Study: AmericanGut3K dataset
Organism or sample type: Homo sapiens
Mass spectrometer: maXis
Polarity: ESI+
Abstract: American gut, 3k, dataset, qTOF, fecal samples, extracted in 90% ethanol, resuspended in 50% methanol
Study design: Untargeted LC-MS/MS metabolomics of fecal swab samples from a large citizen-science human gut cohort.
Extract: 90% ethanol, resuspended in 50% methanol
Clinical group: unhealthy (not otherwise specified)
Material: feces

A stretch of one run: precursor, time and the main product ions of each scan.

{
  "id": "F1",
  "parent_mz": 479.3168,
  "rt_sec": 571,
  "peak_mz": [98.9820, 267.1718, 435.3565, 100.9871, 256.2620, 116.9928, 124.9376, 204.0957, 87.0424, 199.1697, 169.1927, 251.0358, 268.1798, 436.3478, 85.0234, 465.2126, 311.2071, 429.4295, 477.2140, 465.3684, 283.2841, 326.3318, 437.3551],
  "rel": [100, 13, 9, 8, 7, 7, 6, 4, 4, 4, 3, 3, 3, 3, 3, 3, 3, 2, 2, 2, 2, 2, 2]
}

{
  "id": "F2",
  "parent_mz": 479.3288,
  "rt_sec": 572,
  "peak_mz": [98.9818, 267.1700, 435.3644, 479.3217, 116.9933, 436.3672, 268.1653, 352.0831, 257.2726, 219.1341, 285.1779, 311.1364, 100.9824, 124.9393, 284.2899, 80.9729, 270.1783, 331.9917, 435.2718, 367.3231, 256.2572, 283.2776, 441.3503, 119.0016, 325.1264, 113.0849, 361.2184],
  "rel": [100, 30, 26, 24, 18, 14, 6, 5, 5, 4, 4, 3, 3, 3, 3, 3, 3, 3, 3, 3, 2, 2, 2, 2, 2, 2, 2]
}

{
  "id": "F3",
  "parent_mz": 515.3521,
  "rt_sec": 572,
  "peak_mz": [515.3562, 513.5071, 488.3806, 155.1041, 89.0516, 283.2610, 472.3395, 512.5652, 185.1143, 373.3557, 469.3224, 341.1809, 467.3663, 275.1908, 469.3531, 512.4797, 228.2354, 396.1410],
  "rel": [100, 7, 7, 6, 5, 5, 5, 5, 5, 4, 4, 4, 4, 4, 4, 3, 3, 3]
}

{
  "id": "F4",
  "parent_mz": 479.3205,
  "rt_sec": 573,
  "peak_mz": [98.9831, 479.3199, 267.1713, 435.3579, 116.9918, 477.3008, 256.2619, 228.2309, 268.1747, 309.1219, 124.9335, 302.1337, 347.7594, 351.8533, 356.8570, 284.2957, 435.2797, 477.0331, 476.3876, 477.1871, 311.1314, 383.1832, 462.4649, 312.3246, 469.9591],
  "rel": [100, 28, 12, 12, 6, 6, 6, 6, 4, 3, 2, 2, 2, 2, 2, 2, 2, 2, 2, 2, 1, 1, 1, 1, 1]
}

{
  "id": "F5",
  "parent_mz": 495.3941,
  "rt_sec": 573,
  "peak_mz": [98.9819, 267.1694, 435.3548, 457.3414, 267.1319, 493.2286, 87.0398, 285.1808, 436.3580, 162.0375, 89.0565, 284.8116, 307.1075, 436.3082, 99.9831, 116.9883, 169.2012, 375.1607, 453.3947, 480.5010, 254.2424, 121.0131, 435.3157, 457.0639, 189.1586, 303.1053, 319.2117],
  "rel": [100, 20, 13, 9, 7, 6, 5, 5, 5, 4, 3, 3, 3, 3, 3, 3, 2, 2, 2, 2, 2, 2, 2, 2, 2, 2, 2]
}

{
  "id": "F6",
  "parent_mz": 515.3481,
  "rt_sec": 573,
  "peak_mz": [515.3549, 512.5016, 256.2633, 98.9809, 513.3357, 344.9704, 87.0384, 233.1747, 385.2069, 283.2575, 133.0889, 245.0706, 219.8700, 318.3022, 326.9673, 367.0992, 254.2838, 494.4765, 362.2693, 472.2835],
  "rel": [100, 24, 17, 15, 13, 12, 11, 10, 8, 8, 7, 7, 7, 7, 7, 7, 7, 6, 5, 5]
}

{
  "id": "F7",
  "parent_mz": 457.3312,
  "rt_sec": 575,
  "peak_mz": [199.1685, 290.1072, 175.0898, 455.3117, 235.1071, 387.2319, 256.2624, 454.5311, 121.0094, 150.0651, 440.3783, 120.9608, 354.2350, 443.3347, 304.0126],
  "rel": [100, 88, 82, 82, 73, 70, 64, 64, 61, 58, 58, 52, 52, 52, 48]
}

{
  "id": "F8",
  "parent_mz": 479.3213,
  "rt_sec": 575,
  "peak_mz": [98.9819, 479.3174, 116.9918, 435.3589, 267.1731, 436.3495, 87.0437, 311.1148, 201.1040, 286.8252, 365.1666, 256.2638, 85.1002, 100.9847, 351.1568, 268.1759, 269.0392, 130.1233, 326.3424, 476.3392, 142.9454, 239.1191, 227.1848, 312.3300, 125.0382, 133.0822, 422.4299, 139.0655],
  "rel": [100, 36, 12, 11, 8, 7, 5, 5, 4, 4, 4, 3, 3, 3, 3, 3, 3, 3, 3, 3, 2, 2, 2, 2, 2, 2, 2, 2]
}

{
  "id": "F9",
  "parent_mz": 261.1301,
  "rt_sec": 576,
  "peak_mz": [261.1266, 166.0286, 181.8759, 90.9717, 209.0028, 107.0585],
  "rel": [100, 9, 7, 7, 6, 6]
}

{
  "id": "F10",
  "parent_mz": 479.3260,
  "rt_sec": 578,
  "peak_mz": [479.3245, 98.9825, 267.1687, 435.3538, 436.3683, 124.9298, 282.2769, 268.3037, 116.9895, 414.8338, 263.9928, 227.2010, 284.2853, 329.1486, 268.1626, 117.0771, 240.9517, 269.1712, 197.1496, 228.2016, 438.3578, 421.3413],
  "rel": [100, 88, 19, 11, 9, 8, 5, 4, 4, 4, 4, 4, 4, 4, 3, 3, 3, 3, 3, 3, 3, 3]
}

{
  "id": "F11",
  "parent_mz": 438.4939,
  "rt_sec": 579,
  "peak_mz": [98.9821, 116.9927, 267.1743, 100.9855, 268.1780, 87.0405, 269.0889, 423.3230, 97.1018, 173.1164, 113.1279, 255.1417, 267.1474, 227.1995],
  "rel": [100, 12, 5, 3, 2, 2, 2, 2, 1, 1, 1, 1, 1, 1]
}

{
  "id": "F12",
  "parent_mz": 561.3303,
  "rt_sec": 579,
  "peak_mz": [561.3226, 559.3778, 124.0842, 559.5153, 310.3127, 282.0712, 500.3676, 221.1344, 128.1062, 515.3178, 284.2983, 516.3189, 95.0826, 151.0930, 282.2338, 282.2853, 542.3484, 557.3362, 394.9387, 513.3837, 556.7692, 555.5455, 559.2135],
  "rel": [100, 95, 35, 31, 17, 11, 10, 10, 8, 8, 8, 7, 7, 7, 7, 7, 7, 7, 6, 5, 5, 5, 4]
}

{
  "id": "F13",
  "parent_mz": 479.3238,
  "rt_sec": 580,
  "peak_mz": [98.9827, 479.3257, 124.9335, 435.3524, 267.1734, 436.3654, 88.1092, 461.3702, 115.1097, 100.9864, 312.1391, 310.3075, 311.1420, 209.0936, 269.1602, 419.2838, 116.9957, 437.3794],
  "rel": [100, 78, 15, 14, 11, 7, 5, 5, 4, 4, 4, 3, 3, 3, 3, 3, 3, 3]
}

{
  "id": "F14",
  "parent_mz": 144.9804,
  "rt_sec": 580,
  "peak_mz": [121.9646, 144.9767, 131.9632, 86.0407],
  "rel": [100, 19, 10, 7]
}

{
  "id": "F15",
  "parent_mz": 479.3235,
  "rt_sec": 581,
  "peak_mz": [479.3230, 98.9823, 267.1666, 435.3624, 311.1320, 474.9267, 116.9864, 267.1095, 100.9832, 311.0953, 420.3321, 435.3070, 124.9409, 183.0523, 434.0075, 459.3773, 115.1117, 177.1643, 477.3656, 312.0860, 312.3056, 439.2509, 476.3922, 203.8206, 436.3705, 477.2669, 419.2414],
  "rel": [100, 61, 20, 16, 6, 5, 3, 3, 3, 3, 3, 3, 3, 3, 2, 2, 2, 2, 2, 2, 2, 2, 2, 2, 2, 2, 2]
}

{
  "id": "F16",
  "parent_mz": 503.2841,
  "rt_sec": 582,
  "peak_mz": [503.2825, 501.3429, 473.0316, 500.3766, 458.2812, 501.2415, 498.5476, 501.3850, 79.0543, 485.4706, 107.8906, 177.1658, 420.0648, 443.3252, 457.2749, 176.1331, 475.3767, 171.0208, 415.2275, 501.2959, 257.1149],
  "rel": [100, 18, 14, 14, 13, 13, 11, 10, 9, 9, 9, 8, 8, 8, 8, 7, 6, 6, 6, 6, 5]
}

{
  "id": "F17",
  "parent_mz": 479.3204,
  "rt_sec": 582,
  "peak_mz": [479.3250, 98.9828, 116.9925, 435.3708, 311.1307, 267.1653, 87.0398, 334.2463, 436.3664, 276.9882, 83.0833, 116.9461, 85.0969, 142.9475, 195.1705, 89.0591, 476.2830, 356.1863, 417.1727, 440.3146, 310.3026, 256.2617, 312.0966, 437.3708, 81.0680],
  "rel": [100, 54, 12, 9, 7, 7, 5, 4, 4, 4, 4, 4, 3, 3, 3, 3, 2, 2, 2, 2, 2, 2, 2, 2, 2]
}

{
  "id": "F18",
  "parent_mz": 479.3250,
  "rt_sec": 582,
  "peak_mz": [479.3218, 98.9822, 267.1697, 124.9366, 435.3676, 268.1684, 257.1533, 311.1347, 97.9501, 459.3036, 172.0135, 257.2654, 81.0681, 381.3204, 476.2796, 436.3641, 87.0384, 477.3370, 476.3809, 418.2841, 252.0498, 312.1263, 283.1266],
  "rel": [100, 66, 21, 11, 11, 6, 4, 4, 3, 3, 3, 3, 3, 3, 3, 3, 2, 2, 2, 2, 2, 2, 2]
}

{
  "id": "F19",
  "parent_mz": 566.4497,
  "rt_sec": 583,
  "peak_mz": [310.3072, 563.3671, 299.3046, 282.2776, 311.3079, 309.3296, 327.3395, 229.1458, 564.3596, 563.3271, 133.1032, 87.0409, 380.3358, 417.5061, 381.3436, 299.2614, 228.2019, 283.2781, 479.3295, 546.5302, 106.0717, 284.2732, 310.2672, 507.2265, 246.1428, 302.2917, 485.2833, 563.5148],
  "rel": [100, 42, 28, 27, 26, 26, 22, 20, 20, 18, 13, 13, 13, 12, 11, 10, 10, 10, 10, 10, 8, 8, 8, 8, 8, 8, 8, 8]
}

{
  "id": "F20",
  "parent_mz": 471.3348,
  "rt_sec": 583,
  "peak_mz": [306.7685, 469.2739, 161.1152, 175.1313, 301.1587, 468.3452, 187.1537, 251.2260, 443.3080, 233.2105, 353.1063, 427.2750, 468.5347, 137.0083, 468.2406, 468.8352, 165.0628, 176.1264, 349.1879],
  "rel": [100, 100, 97, 97, 85, 85, 79, 76, 76, 68, 68, 68, 68, 65, 62, 56, 53, 53, 50]
}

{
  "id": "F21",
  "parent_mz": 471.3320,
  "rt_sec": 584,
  "peak_mz": [471.3307, 469.3625, 239.1247, 177.1113, 255.2339, 111.0743, 468.3400, 217.8104, 85.1018, 191.1794, 468.4192, 268.9989, 468.5431, 90.9769, 103.0402, 265.2471, 343.0676, 469.5653, 435.3484, 469.4630, 280.2743, 339.3195, 453.3073],
  "rel": [100, 8, 7, 7, 7, 6, 6, 5, 5, 5, 5, 5, 5, 5, 4, 4, 4, 4, 4, 4, 4, 4, 4]
}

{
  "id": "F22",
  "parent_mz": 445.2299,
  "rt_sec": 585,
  "peak_mz": [443.3118, 400.2299, 399.2421, 443.1809, 443.6873, 401.1881, 337.1735, 225.0484, 378.2010, 179.0829, 417.2400, 421.9758, 369.2352],
  "rel": [100, 33, 24, 24, 24, 20, 18, 16, 16, 14, 14, 13, 12]
}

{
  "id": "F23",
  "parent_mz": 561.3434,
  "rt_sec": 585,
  "peak_mz": [559.3799, 559.5175, 124.0834, 310.3094, 282.2748, 309.3192, 163.0426, 457.2753, 93.0695, 171.1391, 299.1448, 522.8638, 391.2100, 470.2058, 445.2432, 474.2926, 547.3318, 227.1902, 214.9859, 338.2908, 444.2587, 519.2691, 283.2639, 558.3477, 136.0831, 532.3563, 515.3156, 473.2738],
  "rel": [100, 21, 20, 19, 18, 11, 8, 7, 7, 7, 5, 5, 5, 5, 5, 5, 5, 5, 4, 4, 4, 4, 4, 4, 4, 4, 3, 3]
}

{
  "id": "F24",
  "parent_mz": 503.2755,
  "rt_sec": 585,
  "peak_mz": [457.2800, 501.3101, 501.3817, 500.3552, 343.1811, 152.0816, 449.2708, 411.2651, 244.9345, 396.3902, 446.0088, 399.2319, 458.2795, 458.3484, 80.9449],
  "rel": [100, 75, 44, 40, 31, 30, 28, 27, 25, 25, 21, 20, 20, 20, 19]
}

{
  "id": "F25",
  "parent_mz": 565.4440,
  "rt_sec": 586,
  "peak_mz": [565.4504, 282.2750, 310.3232, 562.3248, 563.3704, 309.3229, 281.2957, 479.3258, 132.1039, 563.3344, 309.3523, 548.5445, 562.3732, 129.1417, 109.0969, 242.2778, 280.2595, 283.2798, 516.3203, 563.4154, 387.1964, 443.2665, 262.2263, 281.2501, 486.2211, 132.0428, 169.0975, 263.2305],
  "rel": [100, 40, 28, 21, 19, 12, 12, 12, 9, 9, 8, 8, 8, 8, 7, 6, 6, 6, 6, 6, 6, 6, 6, 6, 6, 6, 6, 6]
}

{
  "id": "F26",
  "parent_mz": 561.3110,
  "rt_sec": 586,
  "peak_mz": [559.3844, 559.5221, 310.3098, 124.0745, 256.2432, 125.0912, 515.3326, 227.1911, 291.2217, 137.1291, 480.3638, 90.9753, 473.2811, 204.1216, 98.9840, 194.1136, 149.1298, 255.1711, 87.0474, 127.0650, 199.1488, 285.1324, 126.0624, 245.1587, 376.8510, 457.2126, 125.0659, 277.2779],
  "rel": [100, 17, 15, 10, 7, 7, 6, 6, 5, 5, 4, 4, 4, 4, 4, 4, 4, 4, 4, 4, 4, 4, 3, 3, 3, 3, 3, 3]
}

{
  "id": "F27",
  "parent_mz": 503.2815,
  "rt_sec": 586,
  "peak_mz": [503.2805, 457.2732, 501.3668, 149.1305, 158.9614, 133.0881, 339.1835, 339.2435, 485.3341, 437.9631, 171.0110],
  "rel": [100, 13, 9, 8, 8, 8, 7, 6, 6, 5, 5]
}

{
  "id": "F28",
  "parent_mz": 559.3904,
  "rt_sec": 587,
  "peak_mz": [124.0854, 515.3125, 557.1655, 556.3599, 557.3766, 427.2705, 522.3680, 505.5539, 496.2404, 515.3519, 479.3993, 87.0427, 389.2821, 273.2402, 556.9003, 268.1642, 317.2601, 476.9843, 503.5362, 279.2300, 497.3360, 393.2014, 515.1276, 284.9437, 520.5056, 536.3669, 266.1580, 473.2692],
  "rel": [100, 86, 43, 40, 35, 27, 26, 25, 24, 24, 23, 22, 22, 21, 20, 19, 19, 19, 19, 19, 19, 18, 18, 17, 17, 16, 15, 15]
}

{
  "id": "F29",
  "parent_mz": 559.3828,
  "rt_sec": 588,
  "peak_mz": [559.3821, 557.3695, 515.3144, 158.9621, 87.0433, 124.0836, 515.0048, 473.2078, 540.4084, 190.8682, 292.2176, 556.4524, 391.8870, 467.3240, 516.3174, 540.5326, 556.8374, 556.3466, 124.9682, 267.9988, 311.2919, 411.2746, 415.2290, 332.1368, 557.4815, 246.2183, 546.2551, 545.3257],
  "rel": [100, 16, 11, 10, 10, 9, 6, 5, 5, 5, 5, 5, 5, 5, 5, 5, 5, 4, 4, 4, 4, 4, 4, 4, 4, 3, 3, 3]
}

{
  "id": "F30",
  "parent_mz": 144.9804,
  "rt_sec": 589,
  "peak_mz": [121.9640, 144.9811, 131.9628, 123.9687],
  "rel": [100, 31, 17, 3]
}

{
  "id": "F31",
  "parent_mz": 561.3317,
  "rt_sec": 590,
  "peak_mz": [559.3810, 515.3226, 559.5282, 470.3261, 313.8296, 544.4603, 557.5556, 183.0626, 558.3416, 458.2775, 558.4695, 125.0699, 281.2908, 457.2669, 559.2382, 311.1340, 307.0895, 538.3415, 390.9502, 514.3779, 552.0256],
  "rel": [100, 17, 12, 6, 4, 4, 4, 4, 4, 4, 4, 4, 4, 4, 4, 4, 3, 3, 3, 3, 3]
}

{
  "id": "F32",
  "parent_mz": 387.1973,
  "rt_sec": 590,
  "peak_mz": [387.1980, 385.2423, 341.1960, 371.2601, 321.3028, 295.1798, 342.1915, 194.0558, 310.1903],
  "rel": [100, 20, 13, 5, 4, 4, 4, 3, 3]
}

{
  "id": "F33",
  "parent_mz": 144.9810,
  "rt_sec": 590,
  "peak_mz": [121.9644, 131.9579, 144.9788, 86.0931],
  "rel": [100, 21, 14, 6]
}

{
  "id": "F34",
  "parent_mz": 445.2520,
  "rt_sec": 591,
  "peak_mz": [443.3312, 443.3011, 443.2272, 311.2849, 394.8003, 241.1037, 399.2352, 387.1937, 354.2235, 404.9512, 308.2924],
  "rel": [100, 63, 33, 19, 19, 18, 18, 16, 15, 15, 12]
}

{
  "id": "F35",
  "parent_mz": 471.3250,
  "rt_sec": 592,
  "peak_mz": [471.3282, 190.9025, 468.5392, 342.2669, 469.4946, 223.1178, 469.3158, 429.2318, 423.3171, 80.9461, 406.1326, 271.1100, 153.0321, 405.9557, 399.2490, 468.3880],
  "rel": [100, 10, 8, 8, 8, 8, 6, 6, 5, 4, 4, 4, 4, 3, 3, 3]
}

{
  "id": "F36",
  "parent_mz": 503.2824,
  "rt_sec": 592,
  "peak_mz": [503.2836, 501.3370, 457.2870, 176.0379, 501.2978, 89.0577, 399.2335, 268.9692, 242.2771, 154.0569, 437.1949, 353.2311, 418.9718, 487.2608, 168.0737, 273.1544, 413.2298, 458.2859],
  "rel": [100, 10, 9, 7, 7, 6, 6, 5, 5, 5, 5, 4, 4, 4, 4, 4, 4, 4]
}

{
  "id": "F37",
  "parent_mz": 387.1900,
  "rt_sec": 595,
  "peak_mz": [385.2538, 341.2002, 385.2936, 296.2508, 350.3795, 283.1481, 220.9818, 97.0601, 371.2312],
  "rel": [100, 66, 36, 26, 22, 19, 15, 14, 14]
}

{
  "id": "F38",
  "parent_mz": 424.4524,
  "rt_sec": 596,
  "peak_mz": [424.4466, 195.1179, 148.0387, 151.1012, 254.9864, 77.9666, 229.2417, 309.0869, 200.1983, 117.0499, 421.0612, 187.8752, 340.9493, 90.9724, 133.0820, 255.2318, 346.0154, 422.1429, 115.0713, 254.1004, 337.2573, 205.1054, 365.1493, 223.1090],
  "rel": [100, 13, 10, 8, 8, 8, 8, 7, 7, 7, 7, 6, 6, 6, 6, 6, 6, 6, 5, 5, 5, 5, 5, 4]
}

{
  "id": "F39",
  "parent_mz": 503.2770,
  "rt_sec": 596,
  "peak_mz": [503.2827, 501.3427, 135.0803, 457.2720, 353.2450, 181.9784, 437.1860, 268.1695, 203.1813, 501.2292, 117.0907, 461.0127, 204.1334, 437.2476, 411.2823, 432.3450, 299.9618, 458.2704, 463.6883],
  "rel": [100, 15, 8, 8, 7, 7, 6, 6, 5, 5, 5, 5, 4, 4, 4, 4, 4, 4, 3]
}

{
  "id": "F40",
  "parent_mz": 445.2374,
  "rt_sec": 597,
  "peak_mz": [445.2407, 399.2367, 118.0884, 443.2942, 443.3832, 400.2366, 313.2012, 333.3376, 163.1442, 256.9715, 312.1142, 387.1961, 341.1704, 149.1289, 353.2366, 359.0263],
  "rel": [100, 10, 8, 7, 7, 6, 6, 6, 6, 5, 5, 5, 4, 3, 3, 3]
}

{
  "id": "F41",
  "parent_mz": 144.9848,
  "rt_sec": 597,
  "peak_mz": [121.9636, 144.9821, 131.9587, 123.9632, 122.9616],
  "rel": [100, 22, 19, 8, 4]
}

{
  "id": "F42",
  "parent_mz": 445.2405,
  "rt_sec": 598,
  "peak_mz": [445.2398, 399.2383, 443.2954, 443.3369, 399.4194, 90.9768, 107.9625, 216.9206, 166.0519, 162.1128, 429.0831, 397.2560],
  "rel": [100, 28, 21, 20, 8, 8, 6, 5, 5, 4, 4, 3]
}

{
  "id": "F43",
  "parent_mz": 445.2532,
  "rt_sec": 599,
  "peak_mz": [443.2991, 399.2285, 329.2522, 208.1035, 151.0222, 442.1449, 80.9472, 360.0369, 383.9794, 401.2429],
  "rel": [100, 36, 21, 16, 13, 13, 12, 12, 11, 11]
}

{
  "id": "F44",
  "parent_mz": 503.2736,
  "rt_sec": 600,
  "peak_mz": [461.0296, 176.0649, 367.2173, 501.3525, 411.2622, 501.2515, 500.9983, 442.1818, 333.9879, 341.1227, 438.1871, 458.2747, 340.8302, 437.1925, 495.8241, 204.9867, 501.4130, 399.2332],
  "rel": [100, 97, 97, 97, 93, 93, 86, 79, 76, 76, 76, 72, 69, 69, 66, 62, 62, 55]
}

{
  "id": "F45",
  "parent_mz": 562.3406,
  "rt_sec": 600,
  "peak_mz": [559.3788, 560.3853, 559.5205, 560.5134, 515.3152, 282.2778, 559.3195, 560.4724, 559.4422, 310.3057, 368.8163, 328.3404, 560.0451, 560.3032, 317.7393, 423.2762, 554.2828, 312.3297, 263.2542, 459.2787, 327.3375, 515.2698, 469.3092, 523.0702, 546.5353, 280.2600, 464.2291, 539.7932],
  "rel": [100, 56, 40, 20, 19, 15, 11, 10, 10, 8, 8, 8, 8, 8, 7, 6, 6, 6, 6, 6, 6, 6, 5, 5, 5, 5, 5, 5]
}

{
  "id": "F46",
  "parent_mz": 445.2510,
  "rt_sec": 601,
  "peak_mz": [443.2986, 443.3365, 400.2448, 399.2417, 359.2356, 341.1884, 443.2322, 442.4003, 390.1265, 145.0193, 213.1283, 443.1796, 187.0358, 442.3032, 341.0031],
  "rel": [100, 49, 22, 21, 18, 15, 15, 13, 13, 11, 11, 11, 10, 9, 9]
}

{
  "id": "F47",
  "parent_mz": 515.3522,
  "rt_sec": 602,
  "peak_mz": [515.3569, 512.5135, 256.2602, 227.1920, 473.2737, 183.0609, 513.4106, 82.9502, 205.1077, 346.2358, 453.1906, 369.2226, 467.3570, 283.2613, 316.9968, 333.9584, 513.3049, 513.4894, 313.1695, 470.3105, 258.8938, 389.2500, 408.9334, 479.3263, 489.8095, 469.3097],
  "rel": [100, 6, 5, 5, 5, 5, 4, 4, 4, 4, 4, 4, 4, 3, 3, 3, 3, 3, 3, 3, 3, 3, 3, 3, 3, 3]
}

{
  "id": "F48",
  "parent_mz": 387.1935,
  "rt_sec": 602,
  "peak_mz": [387.1990, 385.2558, 385.2951, 341.1931, 147.1127, 371.2260, 368.4017, 323.1698, 333.1541, 87.0457, 216.9301, 319.0076, 80.9424, 342.2031, 282.0619, 343.1826, 283.1740, 385.1296, 298.0541, 331.1585],
  "rel": [100, 83, 41, 24, 15, 12, 11, 11, 11, 10, 10, 9, 8, 7, 7, 7, 6, 6, 5, 5]
}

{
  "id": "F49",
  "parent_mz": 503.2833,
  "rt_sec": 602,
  "peak_mz": [503.2851, 457.2705, 501.3343, 168.0747, 399.2382, 501.3693, 411.2676, 176.0708, 336.9886, 320.1364, 184.8787, 437.1988, 241.0999, 438.1811, 279.8906, 441.0210, 82.9409, 330.2780, 362.1605],
  "rel": [100, 11, 11, 10, 9, 8, 8, 7, 7, 7, 6, 6, 6, 5, 5, 5, 4, 4, 4]
}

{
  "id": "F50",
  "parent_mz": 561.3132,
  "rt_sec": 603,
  "peak_mz": [559.3842, 559.5165, 515.3214, 310.3082, 119.9520, 125.0683, 515.2919, 87.0464, 335.1353, 336.0547, 158.9648, 310.2537, 362.2258, 457.2651, 394.2700, 546.5164, 345.1717, 494.0856, 517.5035, 437.2115, 559.2538, 326.8950, 558.3417, 559.4609, 556.9064, 355.0309, 490.4441],
  "rel": [100, 45, 13, 9, 7, 7, 6, 6, 6, 6, 5, 5, 5, 5, 5, 5, 5, 5, 5, 4, 4, 4, 4, 4, 4, 3, 3]
}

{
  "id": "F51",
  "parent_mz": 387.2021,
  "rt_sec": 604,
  "peak_mz": [387.1977, 341.1953, 385.2625, 371.2249, 317.0828, 385.2196, 282.0478, 219.1157, 339.3522, 342.1231, 338.9643],
  "rel": [100, 19, 19, 10, 6, 6, 3, 3, 3, 3, 3]
}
